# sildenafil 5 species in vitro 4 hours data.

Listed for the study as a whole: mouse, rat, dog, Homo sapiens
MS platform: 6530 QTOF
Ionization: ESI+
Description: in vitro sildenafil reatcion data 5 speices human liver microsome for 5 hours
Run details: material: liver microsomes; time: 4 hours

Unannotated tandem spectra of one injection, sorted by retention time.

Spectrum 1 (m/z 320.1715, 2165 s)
100.048	999
105.073	475
109.097	220
115.053	231
125.059	486
131.082	282
147.077	208
168.096	318
193.099	156
208.107	178

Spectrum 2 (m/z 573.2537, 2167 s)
105.071	62
107.085	22
133.087	22
271.116	58
325.128	24
343.138	315
344.141	70
501.231	128
502.231	52
573.254	999

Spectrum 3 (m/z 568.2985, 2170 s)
100.048	999
101.053	110
107.084	40
113.058	46
125.062	68
133.087	124
143.076	45
145.100	56
184.072	72

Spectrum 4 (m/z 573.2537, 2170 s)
105.071	155
251.137	18
271.114	32
325.127	25
343.138	276
344.141	65
485.197	21
501.232	112
502.240	43
573.254	999

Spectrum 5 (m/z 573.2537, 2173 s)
105.070	107
106.071	20
271.116	26
325.129	16
343.136	271
344.141	60
485.203	18
501.235	108
502.233	55
573.252	999

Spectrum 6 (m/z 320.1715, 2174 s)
100.047	999
101.047	286
109.103	220
125.066	297
128.056	202
136.932	127
141.066	148
147.121	227
189.082	151
238.295	197

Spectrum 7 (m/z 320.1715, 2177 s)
100.048	999
110.082	261
131.085	87
133.100	160
145.103	93
149.102	74
154.070	118
155.086	76
171.065	121
218.092	75

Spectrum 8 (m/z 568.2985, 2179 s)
100.048	999
101.050	190
133.087	42
161.061	71
165.038	60
173.134	43
184.075	93
239.140	47
239.180	46
325.119	52

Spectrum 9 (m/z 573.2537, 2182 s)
107.086	21
109.102	36
271.116	65
325.127	55
343.139	345
344.141	52
485.203	21
501.236	172
502.236	59
573.253	999

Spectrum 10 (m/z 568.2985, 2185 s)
100.048	999
101.053	103
103.040	42
113.060	49
117.072	51
127.041	41
133.086	125
143.067	43
184.074	68
325.130	40

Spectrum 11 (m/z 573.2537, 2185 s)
107.084	15
253.107	21
271.117	59
289.126	15
325.124	55
343.138	317
344.140	64
501.232	134
502.233	57
573.255	999

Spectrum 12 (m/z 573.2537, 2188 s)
109.065	14
271.117	51
325.126	57
343.136	334
344.139	36
413.185	18
485.195	35
501.231	155
502.234	50
573.255	999

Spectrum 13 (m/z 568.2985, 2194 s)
100.049	999
101.051	147
102.068	44
103.041	55
143.072	55
171.068	57
184.073	106
241.181	49
325.124	55
338.091	44

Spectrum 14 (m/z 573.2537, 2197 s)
187.104	11
253.111	17
271.114	49
325.120	18
343.139	268
344.139	62
485.200	14
501.230	110
502.235	20
573.252	999

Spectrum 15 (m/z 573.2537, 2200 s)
105.071	20
107.085	28
133.099	21
271.119	41
325.129	24
343.138	283
344.141	55
501.231	155
502.236	34
573.252	999

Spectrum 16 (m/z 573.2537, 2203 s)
123.110	16
271.114	66
275.198	17
325.125	23
343.137	245
344.143	47
485.199	29
501.235	86
502.238	49
573.254	999

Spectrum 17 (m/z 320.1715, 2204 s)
100.048	999
101.057	253
119.080	290
125.059	293
152.011	269
195.064	284
207.073	272
217.156	182
239.041	228
274.076	109

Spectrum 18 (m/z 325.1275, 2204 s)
109.096	366
118.068	999
129.071	382
133.100	325
156.096	560
165.141	420
192.084	340
208.080	438
211.105	497
225.137	462

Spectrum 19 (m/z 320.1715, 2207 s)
100.047	999
101.052	320
119.086	103
120.090	193
125.055	94
137.094	105
157.103	151
192.101	115
229.098	120
304.136	151

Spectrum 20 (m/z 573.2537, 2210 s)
133.097	21
253.099	16
271.117	38
325.124	26
343.138	322
344.141	62
485.193	16
501.231	140
502.228	43
573.252	999

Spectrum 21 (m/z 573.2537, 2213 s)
253.097	13
271.113	45
325.124	25
343.137	317
344.142	50
485.197	15
501.235	153
502.233	27
573.253	999

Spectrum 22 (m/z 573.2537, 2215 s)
105.070	19
253.108	30
271.113	40
325.128	26
343.137	284
344.141	62
485.205	30
501.234	125
502.229	28
573.254	999

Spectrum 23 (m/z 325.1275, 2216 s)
105.073	406
113.082	688
121.102	396
128.058	463
131.087	411
152.063	391
153.071	534
197.099	999
240.084	474
325.123	451

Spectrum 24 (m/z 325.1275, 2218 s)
114.090	601
117.067	999
131.091	370
141.106	245
165.066	420
185.037	464
195.122	348
222.108	489
223.115	254
310.211	278

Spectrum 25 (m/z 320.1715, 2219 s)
100.048	999
101.053	216
125.059	139
138.073	70
143.081	76
147.084	157
166.089	108
185.140	99
236.773	81
296.885	80

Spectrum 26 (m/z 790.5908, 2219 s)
103.035	68
117.092	81
133.087	999
134.089	173
177.112	296
184.073	306
185.078	56
325.120	101
326.128	45
353.117	44

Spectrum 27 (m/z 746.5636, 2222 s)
115.074	76
131.071	94
133.087	999
134.088	42
177.110	137
184.072	350
325.126	105
605.544	70
606.567	41

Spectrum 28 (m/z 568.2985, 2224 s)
100.048	999
101.049	93
133.087	113
147.081	53
159.113	45

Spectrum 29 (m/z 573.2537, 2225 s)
107.086	15
171.115	16
271.114	38
272.121	18
325.121	27
343.136	356
344.141	75
501.227	127
502.233	64
573.253	999

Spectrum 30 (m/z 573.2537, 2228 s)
119.087	17
133.102	18
253.102	22
271.115	42
325.127	32
343.138	287
344.141	63
501.232	119
502.237	49
573.253	999

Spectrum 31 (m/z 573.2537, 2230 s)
167.107	12
271.117	54
325.124	20
343.137	299
344.139	66
485.198	24
501.231	160
502.237	42
503.241	18
573.252	999

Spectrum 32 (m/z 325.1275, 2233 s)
109.102	304
121.094	783
137.092	720
141.090	264
143.088	689
153.064	398
154.990	999
157.106	261
168.089	542
280.141	273

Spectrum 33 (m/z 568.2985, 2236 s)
100.048	999
101.051	146
109.100	58
131.078	58
133.087	541
134.090	47
143.070	43
211.113	49
325.129	41

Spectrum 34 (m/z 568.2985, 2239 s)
100.049	999
101.050	252
133.086	591
325.128	44

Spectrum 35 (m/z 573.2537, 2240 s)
109.101	24
253.105	20
271.116	53
325.131	29
343.139	338
344.141	69
485.210	22
501.229	154
502.238	46
573.254	999

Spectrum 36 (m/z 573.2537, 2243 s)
253.108	16
271.117	52
325.128	32
343.139	321
344.143	59
345.144	18
485.198	18
501.230	161
502.237	41
573.254	999

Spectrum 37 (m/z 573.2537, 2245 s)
133.086	20
253.107	23
271.116	56
325.129	30
343.137	354
344.141	30
345.136	22
501.232	134
502.234	43
573.255	999

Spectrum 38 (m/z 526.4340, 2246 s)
105.069	106
107.083	125
133.087	999
134.091	213
135.104	150
143.081	133
154.088	157
177.116	136
203.099	120
237.120	151

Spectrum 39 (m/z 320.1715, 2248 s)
100.050	999
101.050	291
110.065	111
111.074	74
121.024	88
124.087	230
125.060	171
135.082	78
149.028	118
263.139	81

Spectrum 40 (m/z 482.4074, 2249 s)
133.089	551
134.090	150
137.096	210
143.083	192
171.079	301
187.113	999
188.116	315
199.114	157
213.143	177
227.174	169

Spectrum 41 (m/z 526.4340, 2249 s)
103.095	124
113.056	129
119.085	168
124.940	138
133.087	999
135.083	123
161.135	145
187.110	275
188.115	195
341.297	130

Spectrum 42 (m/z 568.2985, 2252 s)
100.048	999
101.051	65
115.071	63
125.057	40
133.087	117
143.067	82

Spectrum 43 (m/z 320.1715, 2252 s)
100.046	999
106.078	59
107.048	262
109.028	98
117.073	92
125.050	189
126.060	107
137.086	106
149.024	327
169.103	196

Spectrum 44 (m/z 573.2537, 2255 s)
100.048	18
182.058	17
271.113	45
325.125	36
343.138	316
344.136	65
485.200	19
501.227	147
502.234	34
573.252	999

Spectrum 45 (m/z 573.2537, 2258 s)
109.102	22
253.108	29
271.113	31
325.125	24
343.139	350
344.133	57
485.202	35
501.234	149
502.230	78
573.253	999

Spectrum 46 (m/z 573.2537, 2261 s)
109.100	23
123.078	25
253.105	24
271.120	47
325.127	34
343.137	360
344.141	54
501.231	131
502.235	40
573.253	999

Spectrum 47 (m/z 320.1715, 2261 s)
100.049	999
101.026	227
121.025	322
124.108	393
125.059	343
143.027	227
149.023	719
171.062	218
187.038	619
196.968	232

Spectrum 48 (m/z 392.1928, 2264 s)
100.048	999
123.108	228
133.080	407
147.113	281
149.022	678
150.026	843
157.092	341
229.068	230
249.073	251
252.107	221

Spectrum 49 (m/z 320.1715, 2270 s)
100.049	999
100.924	198
125.059	692
125.090	287
135.971	381
147.084	221
172.071	499
178.057	151
214.117	192
221.093	187

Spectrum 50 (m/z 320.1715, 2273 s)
100.048	999
109.029	161
125.015	181
125.063	576
133.094	162
145.096	170
155.091	173
183.121	198
202.923	365
243.056	176

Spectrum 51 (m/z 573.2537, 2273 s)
111.117	31
114.062	34
258.127	29
271.113	66
343.138	281
344.142	104
391.157	53
501.226	139
502.241	41
573.250	999

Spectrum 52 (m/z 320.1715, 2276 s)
100.050	999
111.077	343
113.015	341
125.055	814
149.027	429
149.947	264
158.964	290
168.057	322
171.075	311
184.892	344

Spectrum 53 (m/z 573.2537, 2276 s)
149.134	62
191.922	68
272.123	60
335.111	56
343.133	285
344.133	120
485.204	78
501.228	172
502.237	57
573.255	999

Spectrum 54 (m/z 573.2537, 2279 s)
111.039	60
113.065	52
171.117	52
252.139	48
259.091	49
325.128	140
343.133	412
453.360	48
501.226	290
573.250	999

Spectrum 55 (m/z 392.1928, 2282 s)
100.046	999
101.056	418
104.980	527
110.076	594
129.065	268
149.024	384
149.093	412
150.029	900
167.988	437
171.915	243

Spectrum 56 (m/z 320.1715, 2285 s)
100.048	999
101.053	337
117.065	350
125.060	252
140.951	236
176.972	176
194.954	269
202.907	326
224.121	289
230.003	194

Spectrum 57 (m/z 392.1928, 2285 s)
118.068	255
121.027	218
122.983	999
123.118	190
125.054	422
149.026	277
150.032	247
180.093	200
227.860	367
228.861	509

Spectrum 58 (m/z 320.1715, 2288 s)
100.050	999
109.064	198
125.061	193
128.893	374
141.070	290
160.122	242
180.935	310
202.904	232
220.911	207
256.851	311

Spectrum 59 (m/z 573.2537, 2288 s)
119.045	145
219.095	339
227.118	141
231.087	204
327.196	134
343.134	436
436.799	111
501.220	121
545.233	131
573.261	999

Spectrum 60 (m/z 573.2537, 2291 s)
102.057	999
177.114	453
217.763	245
235.156	293
291.065	442
343.113	802
379.132	330
382.734	332
501.198	689
502.194	275

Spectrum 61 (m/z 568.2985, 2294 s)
100.048	999
101.052	170
108.047	104
117.058	115
140.034	71
143.073	104
195.065	59
259.089	78
278.093	80
342.063	73

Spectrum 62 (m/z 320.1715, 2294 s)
100.048	999
123.081	160
125.064	62
134.908	78
140.961	150
152.953	122
186.135	70
202.905	135
246.139	80
256.875	148

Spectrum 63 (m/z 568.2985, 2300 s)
100.048	999
118.056	157
142.019	144
171.063	349
172.065	123
213.125	113
225.089	318
381.176	261
382.874	179
419.000	201

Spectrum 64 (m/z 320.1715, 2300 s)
100.049	999
128.873	227
144.924	206
154.988	482
160.897	259
172.968	338
202.911	593
217.932	226
220.914	334
256.834	293

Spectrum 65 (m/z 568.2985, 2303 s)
100.050	999
101.046	240
186.962	132
210.024	123
315.098	85
349.168	103
359.726	137
360.721	152
445.135	99
461.021	72

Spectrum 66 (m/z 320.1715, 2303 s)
100.050	458
125.065	72
132.888	74
152.945	98
184.904	146
202.907	999
204.815	62
220.915	84
295.000	65
295.816	65

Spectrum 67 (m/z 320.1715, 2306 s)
100.049	490
100.926	130
118.918	171
130.913	290
142.944	383
155.029	284
170.916	328
173.137	295
202.908	999
220.915	589

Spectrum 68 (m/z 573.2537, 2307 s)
221.051	158
325.119	279
329.154	493
343.135	232
359.294	200
367.110	149
385.138	140
436.755	387
501.222	160
573.256	999

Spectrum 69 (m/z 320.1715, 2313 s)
100.041	482
116.967	199
127.032	231
127.873	199
144.963	231
200.928	305
202.908	999
212.867	209
220.919	259
240.838	181

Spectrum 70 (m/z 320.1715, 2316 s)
100.040	363
100.929	262
111.077	296
114.951	434
125.061	284
159.078	698
161.056	345
202.903	999
204.917	256
220.929	294

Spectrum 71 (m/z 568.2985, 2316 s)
100.047	999
155.026	122
229.834	109
236.906	110
310.820	190
313.080	59
403.767	79

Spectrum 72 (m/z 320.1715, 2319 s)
101.057	220
133.925	225
140.951	237
152.901	437
168.936	305
171.062	322
184.908	312
186.906	393
202.912	999
244.873	225

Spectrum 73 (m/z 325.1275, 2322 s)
112.113	999
114.993	157
127.031	268
156.193	97
160.889	337
180.930	114
192.934	189
202.898	196
220.913	441
222.865	97

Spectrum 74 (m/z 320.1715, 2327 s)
120.950	859
128.921	264
133.886	220
144.922	782
160.963	229
181.989	373
184.898	510
202.906	999
202.974	131
221.117	163

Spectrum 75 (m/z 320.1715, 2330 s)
109.851	74
136.924	62
156.030	165
160.914	366
178.944	86
184.898	256
186.911	313
202.906	999
204.920	160
244.883	131

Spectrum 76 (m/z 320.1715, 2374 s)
113.940	336
158.925	71
186.919	71
201.965	152
202.908	579
220.906	202
237.109	420
256.833	294
269.974	999
270.056	63

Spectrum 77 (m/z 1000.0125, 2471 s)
144.839	62
398.052	40
486.896	64
735.550	80
792.674	999
793.034	67
816.719	47
852.481	98
923.138	115
936.889	106

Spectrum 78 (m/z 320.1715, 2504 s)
122.933	297
130.976	287
135.106	999
140.912	759
141.063	624
152.978	877
198.921	458
202.903	398
202.965	294
220.908	357
